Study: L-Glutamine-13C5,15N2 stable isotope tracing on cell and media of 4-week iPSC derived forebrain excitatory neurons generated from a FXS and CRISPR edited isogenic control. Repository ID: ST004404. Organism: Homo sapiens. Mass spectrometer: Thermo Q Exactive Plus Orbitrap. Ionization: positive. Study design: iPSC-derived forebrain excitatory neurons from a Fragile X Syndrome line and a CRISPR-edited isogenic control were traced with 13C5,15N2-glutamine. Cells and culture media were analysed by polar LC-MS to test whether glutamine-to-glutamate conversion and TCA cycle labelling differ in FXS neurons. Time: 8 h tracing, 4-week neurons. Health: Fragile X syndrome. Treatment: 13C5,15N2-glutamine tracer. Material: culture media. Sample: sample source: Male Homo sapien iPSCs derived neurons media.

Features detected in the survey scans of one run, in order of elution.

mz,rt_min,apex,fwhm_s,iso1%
232.181,0.10,3.7e4,19,-
160.087,0.10,3.1e4,30,-
205.086,0.15,3.9e4,27,-
170.129,0.19,4.0e4,12,-
208.119,0.19,3.1e4,10,-
223.169,0.24,4.1e4,19,-
135.055,0.27,3.8e4,16,-
164.118,0.27,3.5e4,9,-
100.113,0.29,8.6e5,16,-
214.099,0.29,4.4e4,23,-
850.783,0.29,3.5e4,25,-
151.062,0.29,3.1e4,12,-
164.071,0.31,3.5e4,9,-
680.479,0.31,3.4e4,17,-
200.201,0.31,3.2e4,9,-
130.154,0.34,1.3e5,25,-
150.128,0.34,3.7e4,26,-
241.180,0.34,3.2e4,9,-
283.165,0.36,4.0e4,16,-
162.066,0.36,3.6e4,7,-
119.061,0.39,4.3e4,19,-
280.163,0.39,4.1e4,19,-
284.207,0.41,4.3e4,9,-
156.113,0.41,4.1e4,100,-
311.269,0.41,3.3e4,10,-
87.092,0.43,1.2e5,108,-
130.154,0.46,1.2e5,29,-
130.163,0.46,1.1e5,20,-
822.752,0.46,4.3e4,19,-
130.169,0.46,4.0e4,19,-
126.128,0.46,3.6e4,17,-
515.413,0.46,3.3e4,12,-
191.129,0.48,4.3e4,29,-
144.113,0.48,3.8e4,29,-
83.050,0.48,3.7e4,12,-
123.081,0.48,3.7e4,14,-
149.096,0.48,3.5e4,17,-
163.098,0.51,2.8e5,118,-
150.103,0.51,1.8e5,113,-
114.128,0.51,1.3e5,111,-
130.166,0.51,6.0e4,29,-
128.090,0.51,5.0e4,52,-
214.217,0.51,4.3e4,6,-
256.263,0.51,4.2e4,33,-
151.062,0.51,4.1e4,16,-
209.165,0.51,4.0e4,10,-
261.110,0.53,4.3e4,92,-
136.049,0.53,3.9e4,13,-
252.159,0.53,3.5e4,17,-
551.631,0.58,3.5e4,27,-
71.061,0.58,3.3e4,36,-
209.190,0.58,3.3e4,16,-
117.066,0.60,2.4e5,9,-
179.093,0.60,2.2e5,113,-
141.077,0.60,2.0e5,22,-
155.093,0.60,1.9e5,12,-
139.098,0.60,1.9e5,74,-
153.077,0.60,1.9e5,108,-
84.056,0.60,1.9e5,115,-
99.067,0.60,1.7e5,89,-
193.109,0.60,1.6e5,108,-
165.077,0.60,1.6e5,78,-
144.077,0.60,1.5e5,12,-
131.082,0.60,1.4e5,32,-
183.088,0.60,1.3e5,7,-
142.061,0.60,1.3e5,22,-
165.114,0.60,1.3e5,85,-
182.093,0.60,1.3e5,108,-
194.104,0.60,1.2e5,6,-
139.061,0.60,1.2e5,14,-
176.093,0.60,9.7e4,110,-
209.103,0.60,8.8e4,22,-
180.088,0.60,7.9e4,16,-
158.093,0.60,7.6e4,13,-
130.061,0.60,6.4e4,38,-
192.088,0.60,6.2e4,38,-
198.087,0.60,5.8e4,14,-
126.078,0.60,5.4e4,23,-
141.085,0.60,5.4e4,84,-
153.114,0.60,5.3e4,79,-
91.051,0.60,5.0e4,19,-
159.077,0.60,4.5e4,23,-
156.991,0.60,4.4e4,78,-
680.479,0.60,4.0e4,12,-
140.093,0.60,3.8e4,19,-
117.091,0.60,3.8e4,49,-
186.149,0.60,3.7e4,42,-
126.086,0.60,3.4e4,14,-
182.081,0.60,3.4e4,26,-
208.108,0.60,3.4e4,13,-
164.101,0.60,3.2e4,17,-
122.072,0.63,8.9e5,82,-
124.087,0.63,7.4e5,114,-
136.087,0.63,5.1e5,122,-
113.071,0.63,4.1e5,114,-
138.066,0.63,3.5e5,114,-
152.082,0.63,3.3e5,121,-
85.077,0.63,3.3e5,107,-
149.082,0.63,3.0e5,113,-
154.098,0.63,2.9e5,111,-
